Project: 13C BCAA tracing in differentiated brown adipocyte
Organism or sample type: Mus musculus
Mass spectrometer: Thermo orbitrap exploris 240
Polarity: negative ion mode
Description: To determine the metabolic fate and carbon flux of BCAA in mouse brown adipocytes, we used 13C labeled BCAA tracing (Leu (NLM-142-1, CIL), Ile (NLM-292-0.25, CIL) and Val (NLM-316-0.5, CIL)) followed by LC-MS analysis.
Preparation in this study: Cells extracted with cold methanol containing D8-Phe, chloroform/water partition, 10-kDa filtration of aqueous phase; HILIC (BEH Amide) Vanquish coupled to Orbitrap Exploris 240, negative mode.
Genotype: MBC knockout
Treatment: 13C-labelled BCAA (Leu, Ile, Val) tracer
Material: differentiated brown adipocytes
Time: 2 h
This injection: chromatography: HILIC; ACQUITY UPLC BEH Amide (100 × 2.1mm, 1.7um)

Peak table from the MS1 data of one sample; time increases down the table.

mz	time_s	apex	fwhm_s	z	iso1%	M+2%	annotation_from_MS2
121.0296	42	4.0e6	3	-	-	-
135.0452	42	3.9e6	3	-	-	-
207.0121	42	1.1e6	3	-	-	-
130.9442	42	1.1e6	10	-	-	-
255.2330	43	1.6e8	3	1	17	-
283.2644	43	6.0e7	3	1	19	-
281.2488	43	2.4e7	3	1	20	-	C18H33O2-
253.2175	43	2.0e7	3	-	-	-
227.2017	43	1.5e7	3	1	14	-
487.3278	43	8.6e6	3	-	-	-
490.3023	43	8.6e6	3	1	26	-
241.2174	43	8.1e6	3	-	-	-
199.1705	43	7.8e6	3	-	-	-
351.2203	43	6.5e6	3	1	13	-
293.1760	43	4.8e6	3	1	17	-
153.9816	43	4.8e6	3	-	-	-
269.2487	43	3.7e6	3	-	-	-
337.2363	43	3.4e6	3	-	-	-
379.2519	43	2.8e6	3	-	-	-
213.1860	43	2.4e6	3	-	-	-
239.2018	43	2.2e6	3	-	-	-
202.0728	43	1.8e6	10	-	-	-
202.0738	43	1.6e6	3	-	-	-
297.2437	43	1.6e6	3	-	-	-
110.9758	43	1.5e6	4	-	-	-
365.2670	43	1.4e6	3	-	-	-
465.2803	43	1.2e6	4	-	-	-
241.1447	43	1.1e6	3	-	-	-
277.1809	43	9.8e5	3	-	-	-
141.0170	44	5.5e6	16	1	4	-
201.0256	44	1.6e6	4	1	12	12
217.0031	44	1.4e6	5	-	-	-
182.0459	44	1.1e6	6	-	-	-
229.1446	44	9.9e5	3	-	-	-
209.9491	45	1.2e7	3	1	12	14
146.9660	45	7.3e6	5	-	-	-
231.9436	45	1.3e6	4	-	-	-
316.9213	45	9.6e5	3	-	-	-
202.9673	46	8.7e6	9	1	8	64	C8H5Cl2O2-
157.1234	46	6.1e6	5	1	10	-	C9H17O2-
158.9774	46	1.1e6	7	1	8	58
129.0558	48	5.6e6	4	-	-	-
217.0790	49	1.9e6	16	1	3	-
255.2331	52	1.4e7	5	1	17	1
144.9617	52	2.0e6	4	-	-	-
220.0535	52	1.4e6	8	-	-	-
351.2204	52	1.4e6	6	1	18	-
253.2174	52	1.4e6	4	1	18	-
135.0759	53	1.4e8	4	1	0	-
293.1411	53	1.3e6	12	-	-	-
146.9660	54	4.1e6	10	-	-	-
227.2018	54	2.1e6	3	1	14	-
115.0037	54	1.4e6	3	-	-	-	C4H3O4-
135.0759	56	1.6e8	10	1	0	1
199.1705	56	2.2e6	3	1	16	-
116.9286	57	1.2e6	42	-	-	-
135.0759	58	1.7e8	4	1	0	1
129.0559	58	1.0e7	15	1	7	2	C6H9O3-
134.0727	58	8.8e6	15	-	-	-
189.9550	58	4.9e6	4	-	-	-
143.1078	58	1.0e6	4	-	-	-
171.1391	59	1.2e6	4	-	-	-
157.1234	59	1.9e6	3	-	-	-	C9H17O2-
347.0162	59	1.8e6	15	1	9	66
135.0790	60	1.3e6	10	1	13	-
141.0170	61	1.6e6	9	-	-	-
188.9459	63	9.5e5	5	-	-	-
191.9520	64	7.1e6	8	-	-	-
190.9519	64	1.6e6	3	-	-	-
146.9660	66	3.7e6	7	-	-	-
246.9103	66	1.0e6	24	1	10	100
202.0850	66	1.3e6	38	-	-	-
378.9102	67	2.2e6	11	1	16	3
190.9428	67	1.0e6	10	-	-	-
144.9618	68	1.4e7	12	1	7	66
120.0569	68	8.5e6	3	-	-	-
402.8892	68	4.6e6	14	1	14	45
400.8922	68	3.4e6	14	1	16	-
380.9072	68	2.8e6	12	1	16	47
284.9397	68	1.1e6	20	-	-	-
202.0788	69	2.1e8	32	1	14	-
188.9516	69	1.8e8	16	1	8	66	C7H3Cl2O2-
192.9457	69	2.0e7	16	1	7	1
80.9168	69	3.3e6	3	-	-	-
148.9559	69	1.6e6	16	1	9	-
249.1133	69	9.5e5	44	-	-	-	C14H17O4-
235.0824	70	2.4e6	8	1	10	-	C9H15O7-
272.9519	70	1.2e6	51	-	-	-
78.9189	71	1.2e7	3	-	-	-
165.8944	72	1.2e6	7	-	-	-
120.0569	73	3.5e7	4	-	-	-
78.9189	73	1.3e7	4	-	-	-
163.8965	73	1.2e6	7	-	-	-
80.9168	73	1.4e7	6	-	-	-
202.0727	73	1.5e6	10	-	-	-
135.0726	75	1.0e6	12	-	-	-
120.0569	76	4.5e7	4	-	-	-
115.0401	76	3.8e6	9	-	-	-	C5H7O3-
135.0759	78	1.3e8	12	1	0	-
129.0558	78	7.8e6	12	1	7	1
134.0726	78	6.8e6	11	1	16	2
276.1454	80	5.7e6	11	1	13	-
141.0170	80	1.7e6	10	-	-	-
217.0790	80	1.4e6	11	-	-	-
135.0793	80	9.6e5	10	1	16	-
202.9673	81	4.3e6	9	-	-	-	C8H5Cl2O2-
204.9643	81	2.6e6	13	1	9	-
122.9758	83	5.3e6	27	1	2	-	C2H3O4S-
155.0018	84	1.5e6	17	-	-	-
223.0824	85	9.5e6	10	1	9	2	C8H15O7-
120.0570	86	3.7e7	5	-	-	-
146.9660	88	4.0e6	11	-	-	-
209.9491	89	1.3e6	31	-	-	-
115.0402	90	4.1e6	13	1	6	-	C5H7O3-
188.9548	90	2.4e6	4	-	-	-
120.0569	91	4.8e7	9	1	0	-
146.9660	92	3.8e6	6	-	-	-
119.0536	92	1.9e6	4	-	-	-
189.9550	93	1.1e7	17	1	1	-
144.9618	93	1.0e7	17	1	7	66
122.9759	93	4.3e6	6	-	-	-	C2H3O4S-
400.8922	93	3.0e6	16	-	-	-
404.8863	93	1.7e6	16	1	18	-
190.9544	93	1.1e6	13	-	-	-
188.9571	93	1.1e6	18	-	-	-
402.8892	94	3.5e6	16	-	-	-
380.9072	94	1.9e6	13	-	-	-
202.0737	94	1.4e6	9	-	-	-
202.0851	94	1.2e6	14	-	-	-
188.9463	95	1.1e6	13	-	-	-
275.9264	96	1.5e6	26	-	-	-
382.9043	96	1.0e6	13	1	15	25
115.0402	97	3.8e6	8	-	-	-	C5H7O3-
119.0536	97	1.9e6	9	-	-	-
120.0569	98	4.6e7	9	-	-	-
378.9102	98	1.3e6	14	1	19	-
188.9463	98	1.1e6	14	-	-	-
170.9969	99	9.8e6	7	1	3	4	C3H7O6S-
273.9294	99	2.2e6	22	-	-	-
193.9491	99	1.2e6	11	-	-	-
133.0507	100	1.3e6	4	-	-	-
366.9990	102	1.9e6	13	1	16	70
270.9548	103	1.9e6	50	1	11	-
133.0507	104	1.8e6	5	1	6	-
141.0170	106	2.9e6	9	-	-	-
166.0510	106	2.6e6	5	-	-	-	Pyridoxal, C8H9NO3 [M-H]-
155.0018	106	1.6e6	6	-	-	-
89.0244	106	1.4e6	31	-	-	-	C3H5O3-
131.0351	106	1.0e6	5	-	-	-
113.0245	106	9.9e5	4	-	-	-
166.0510	110	2.9e6	10	-	-	-	Pyridoxal, C8H9NO3 [M-H]-
120.0570	114	1.9e6	6	-	-	-
141.0170	116	3.4e6	10	-	-	-
111.0201	116	1.9e6	8	-	-	-
131.0350	116	1.8e6	10	-	-	-
165.0557	116	1.7e6	13	1	9	-
151.0612	117	6.7e6	2	-	-	-
232.9247	117	9.7e5	3	-	-	-
213.0172	118	2.4e6	7	1	6	33
193.0718	118	1.5e6	7	1	7	-	C7H13O6-
149.0456	119	1.5e6	7	1	6	-
166.0510	120	3.2e6	8	1	9	-	Pyridoxal, C8H9NO3 [M-H]-
356.1031	120	2.5e6	8	1	13	4
232.9248	120	2.0e6	20	-	-	-
210.9736	120	1.9e6	15	-	-	-
241.0831	120	1.8e6	7	1	13	-	C10H13N2O5-
135.0452	120	1.6e6	3	-	-	-
135.0759	120	1.5e6	24	-	-	-
157.0870	120	1.3e6	8	1	8	-	C8H13O3-
232.9791	120	1.3e6	16	-	-	-
267.1087	120	1.3e6	10	1	12	-	C10H19O8-
172.9579	120	7.9e6	16	-	-	-
91.0401	120	4.0e6	3	-	-	-	C3H7O3-
131.0351	120	3.5e6	17	1	5	-
113.0245	120	3.5e6	20	1	6	-
122.9758	120	3.4e6	23	-	-	-	C2H3O4S-
87.0088	120	2.5e6	10	-	-	-	C3H3O3-
177.0405	120	2.4e6	16	-	-	-
254.9612	120	1.5e6	16	-	-	-
154.9474	120	1.3e6	15	-	-	-
116.9286	120	1.3e6	37	-	-	-
301.1044	120	1.2e6	6	1	13	-	C12H17N2O7-
242.1763	120	1.2e6	6	1	14	-	C13H24NO3-
314.9281	120	1.1e6	17	-	-	-
283.2644	121	1.7e6	16	1	19	-	C18H35O2-
193.0538	121	1.4e6	4	1	19	10	C7H13O4S-
237.0617	121	9.6e5	19	1	10	-
191.0733	122	1.3e7	10	1	7	1
111.0201	122	5.3e6	11	-	-	-
190.0770	122	3.2e6	10	1	5	28
211.0280	122	1.1e6	12	1	7	-
152.0646	123	2.7e6	8	-	-	-
91.0401	124	5.8e6	4	1	3	-	C3H7O3-
89.0244	124	5.2e6	9	-	-	-	C3H5O3-
148.0616	124	1.1e6	14	-	-	-	C5H10NO4-
132.9963	125	1.8e6	11	1	4	4	C4H5O3S-
151.0612	126	5.2e7	15	-	-	-
225.0437	126	4.4e6	9	1	7	3	C7H13O6S-
155.0018	126	2.4e6	62	-	-	-
193.0538	126	1.7e6	4	-	-	-	C7H13O4S-
179.0350	126	1.3e6	9	-	-	-
127.0168	126	9.9e5	19	-	-	-
75.0088	127	1.5e6	12	-	-	-
71.0139	127	1.4e6	20	1	6	-
91.0401	127	5.5e6	6	1	3	-	C3H7O3-
112.9857	129	1.7e6	30	1	5	-
89.0244	130	5.0e6	11	1	4	-	C3H5O3-
121.0296	130	5.0e6	8	-	-	-	C7H5O2-
255.2331	130	2.8e6	19	-	-	-
179.0350	130	1.5e6	4	-	-	-
170.9969	131	8.6e6	3	-	-	-	C3H7O6S-
213.0173	133	2.3e6	14	1	6	35
170.9969	134	6.9e7	4	1	3	4	C3H7O6S-
203.0822	134	9.8e6	20	-	-	-
141.0170	137	3.1e6	14	-	-	-
255.9746	137	1.0e6	9	-	-	-
121.0296	138	5.7e6	13	-	-	-
146.9660	139	1.5e6	4	-	-	-
179.0350	139	1.5e6	14	1	11	-
146.9660	143	1.9e6	4	-	-	-
183.0437	143	1.7e6	3	-	-	-
137.9867	143	1.1e6	3	-	-	-
121.0296	144	5.8e6	12	1	8	-
180.0336	144	1.9e6	4	-	-	-
112.9879	146	1.0e6	15	-	-	-
146.9660	147	2.2e6	4	-	-	-
183.0437	148	4.1e6	10	1	2	4
141.0170	148	3.1e6	11	-	-	-
180.0336	148	2.7e6	9	1	6	15
87.0087	149	8.7e6	3	-	-	-
87.0087	150	1.5e7	3	-	-	-
179.0351	152	1.1e6	8	-	-	-
87.0088	153	7.6e7	3	-	-	-
171.9864	154	1.2e6	5	-	-	-
87.0087	155	1.4e8	3	1	5	1
197.0068	156	4.6e6	4	-	-	-
137.9867	156	2.8e6	25	1	3	-
146.9660	156	2.6e6	9	-	-	-
87.0088	157	1.5e8	4	1	4	1
171.9864	157	1.4e6	20	1	5	-
87.0087	158	1.5e8	4	1	4	1
202.0788	158	8.4e7	22	1	14	-
169.0119	158	1.4e6	4	-	-	-
146.9660	158	2.7e6	15	-	-	-
121.0297	159	2.1e6	6	-	-	-
183.0437	160	2.3e6	10	-	-	-
180.0336	160	1.5e6	7	-	-	-
195.0875	162	1.0e6	11	1	11	-
265.0567	163	2.2e6	20	1	11	2	C9H13O9-
209.9491	163	1.5e6	23	-	-	-
202.0824	163	1.2e6	4	1	12	-
87.0087	165	1.3e8	7	-	-	-
169.0119	165	1.7e6	20	-	-	-
87.0103	169	1.2e6	7	-	-	-
87.0087	170	1.1e8	7	-	-	-
155.0018	175	2.3e6	7	-	-	-	C3H7O5S-
333.0918	175	2.2e6	19	1	16	4	C16H17N2O4S-
197.0317	175	1.7e6	4	-	-	-	C6H5N4O4-
163.0612	175	1.2e6	3	-	-	-
141.0177	177	3.6e6	3	-	-	-
255.1087	178	1.3e7	11	1	10	1	C9H19O8-
231.0642	178	1.7e6	11	1	8	33
197.0317	179	2.2e6	4	1	7	-	C6H5N4O4-
89.0244	179	1.1e6	31	-	-	-	C3H5O3-
151.0613	179	5.0e6	4	-	-	-
141.0170	179	3.9e6	4	-	-	-
163.0612	179	3.0e6	4	-	-	-	C6H11O5-
155.0018	179	2.5e6	4	1	3	-	C3H7O5S-
87.0088	181	1.0e7	4	-	-	-
151.0613	182	4.7e6	6	-	-	-
195.0875	182	3.9e6	11	1	8	1	C7H15O6-
177.0405	182	1.1e6	20	1	8	-
87.0088	183	1.2e7	6	-	-	-
163.0612	183	4.6e6	6	1	6	-	C6H11O5-
141.0171	183	4.1e6	7	1	1	-
124.9914	183	1.1e6	4	-	-	-	C2H5O4S-
155.0018	184	2.6e6	6	-	-	-
87.0088	185	5.7e6	3	-	-	-
124.9915	185	2.3e6	2	-	-	-	C2H5O4S-
146.9660	188	2.4e6	12	-	-	-
217.0031	188	1.2e6	16	1	8	-
124.9915	188	3.1e6	8	1	2	4
209.9491	194	6.3e6	5	1	12	14
94.9251	194	1.8e6	3	-	-	-
119.9470	194	1.2e6	7	-	-	-
213.0172	195	4.3e6	12	1	7	34	C6H10ClO6-
92.9280	196	3.8e6	7	-	-	-
94.9251	196	2.4e6	2	-	-	-
182.9301	196	1.6e6	7	1	13	43
199.0380	197	2.0e6	8	1	7	35
203.0822	198	4.6e6	10	-	-	-
94.9251	198	2.2e6	7	-	-	-
306.0582	198	1.2e6	7	1	10	-
100.0040	198	9.6e5	11	1	4	-	C3H2NO3-
243.0623	199	1.1e6	7	1	9	-
279.0390	200	1.5e7	7	1	11	31
201.0536	200	4.3e6	7	-	-	-
343.0884	202	6.7e6	4	1	14	36
203.0822	202	6.2e6	12	-	-	-
307.1124	202	5.8e6	4	1	15	4	C15H19N2O3S-
92.9280	202	1.9e6	5	-	-	-
203.0507	202	1.8e6	9	1	6	-
151.0613	203	1.8e6	3	-	-	-
70.9461	203	1.7e6	21	-	-	-
87.9726	203	9.7e5	19	-	-	-
142.9730	204	1.6e6	19	-	-	-
195.9762	204	1.2e6	19	-	-	-
140.9759	205	1.7e6	13	-	-	-
72.9431	207	1.4e6	21	-	-	-
165.0768	207	1.1e6	9	1	7	-	C6H13O5-
151.0613	207	1.8e6	6	-	-	-
157.0273	209	9.4e5	6	1	4	33
302.0664	212	1.4e6	7	1	12	33
307.1124	213	3.8e6	4	1	16	5	C15H19N2O3S-
343.0884	213	3.0e6	4	1	16	36
89.0244	213	1.9e6	7	-	-	-	C3H5O3-
288.0858	214	9.9e5	10	-	-	-
112.9857	217	4.1e6	3	1	2	-
151.0613	217	2.5e6	8	-	-	-
89.0244	217	2.3e6	5	-	-	-	C3H5O3-
152.0024	218	2.1e6	3	-	-	-	C3H6NO4S-
196.0286	218	1.9e6	2	-	-	-	C5H10NO5S-
122.0725	218	1.5e6	2	-	-	-
213.0172	219	4.9e6	6	1	6	34	C6H10ClO6-
209.9491	219	4.7e6	4	1	11	14
117.0558	219	2.0e6	2	1	9	-
182.9301	219	1.1e6	3	-	-	-
100.0315	219	1.0e6	6	-	-	-
203.0822	220	4.6e6	27	-	-	-
151.0613	220	3.2e6	9	-	-	-
122.0725	221	8.4e6	3	-	-	-
192.0667	225	1.2e7	4	1	11	1
98.0248	226	3.9e6	3	-	-	-
146.9660	229	2.3e6	17	-	-	-
436.2833	232	3.3e6	3	1	22	3	C21H43NO6P-
582.3783	233	1.2e6	3	1	29	-
151.0613	234	3.0e6	8	-	-	-
141.0171	236	1.3e6	4	-	-	-
554.3467	236	4.2e6	3	1	28	5	C26H53NO9P-
98.0248	236	3.3e6	12	-	-	-
115.0037	236	2.4e6	6	-	-	-
115.0037	238	2.8e6	14	1	15	9
146.9660	238	2.3e6	4	-	-	-
112.9857	238	1.6e6	13	-	-	-
552.3311	238	9.5e5	4	1	27	-
115.0038	240	2.7e6	6	1	16	10
141.0171	240	1.3e6	3	-	-	-
452.2783	241	1.3e6	3	1	22	-
134.0473	242	2.0e6	9	-	-	-
450.2626	243	1.1e6	4	1	22	-	C21H42NO7P [M-H]-
151.0263	249	9.7e5	4	-	-	-
209.9491	251	2.0e6	24	1	13	13
146.9660	253	2.1e6	3	-	-	-
141.0170	253	1.4e6	3	1	5	-
151.0613	257	2.4e6	5	-	-	-
203.0822	257	1.7e6	5	-	-	-
112.9857	257	1.4e6	14	-	-	-
115.0037	257	1.1e6	6	-	-	-	C4H3O4-
146.9660	258	2.1e6	5	-	-	-
141.0170	258	1.4e6	6	-	-	-
89.0244	260	1.0e6	8	-	-	-	C3H5O3-
141.0170	262	1.4e6	8	-	-	-
115.0037	263	1.5e6	7	-	-	-	C4H3O4-
151.0613	263	2.7e6	23	-	-	-
89.0244	264	3.2e8	4	1	0	1	C3H5O3-
179.0562	264	2.1e6	4	1	8	-
132.0126	264	1.9e6	4	1	5	-
202.0788	265	2.0e8	5	1	15	-
187.0420	265	4.4e7	5	-	-	-
186.0457	265	1.1e7	5	1	8	1
201.0382	265	1.9e6	6	1	4	-
221.0124	265	1.0e6	5	-	-	-
89.0244	266	2.9e8	5	1	0	1	C3H5O3-
90.0278	266	1.2e7	5	1	14	-
115.0038	266	1.7e6	6	-	-	-	C4H3O4-
146.9660	267	2.4e6	20	-	-	-
112.9857	269	1.5e6	8	-	-	-
188.0454	269	1.0e6	3	-	-	-
115.0037	269	1.7e6	10	-	-	-	C4H3O4-
132.0125	273	3.0e6	5	1	4	4
89.0244	275	2.2e7	7	-	-	-	C3H5O3-
107.0535	278	2.6e6	3	-	-	-
103.0401	278	1.1e6	3	-	-	-	C4H7O3-
217.0031	280	1.1e6	16	-	-	-
134.0473	281	1.0e6	14	-	-	-	Adenine, C5H5N5 [M-H]-
112.9857	283	1.4e6	8	-	-	-
146.9660	284	1.8e6	5	-	-	-
187.0420	285	1.1e6	3	-	-	-
217.0031	286	1.1e6	5	1	6	-
185.0126	289	1.5e6	3	-	-	-	C4H9O6S-
151.0613	295	2.3e6	9	-	-	-
203.0822	296	4.4e6	9	1	13	-
172.1217	296	2.1e6	3	-	-	-
164.0717	297	3.6e7	4	1	10	-	C9H10NO2-
172.1219	298	7.8e6	3	1	9	-
89.0244	298	3.8e6	8	-	-	-	C3H5O3-
146.9660	298	1.9e6	15	-	-	-
171.1157	298	1.1e6	4	-	-	-
136.1072	300	1.2e6	3	-	-	-
134.0473	301	1.7e6	15	-	-	-	C5H5N5 [M-H]-
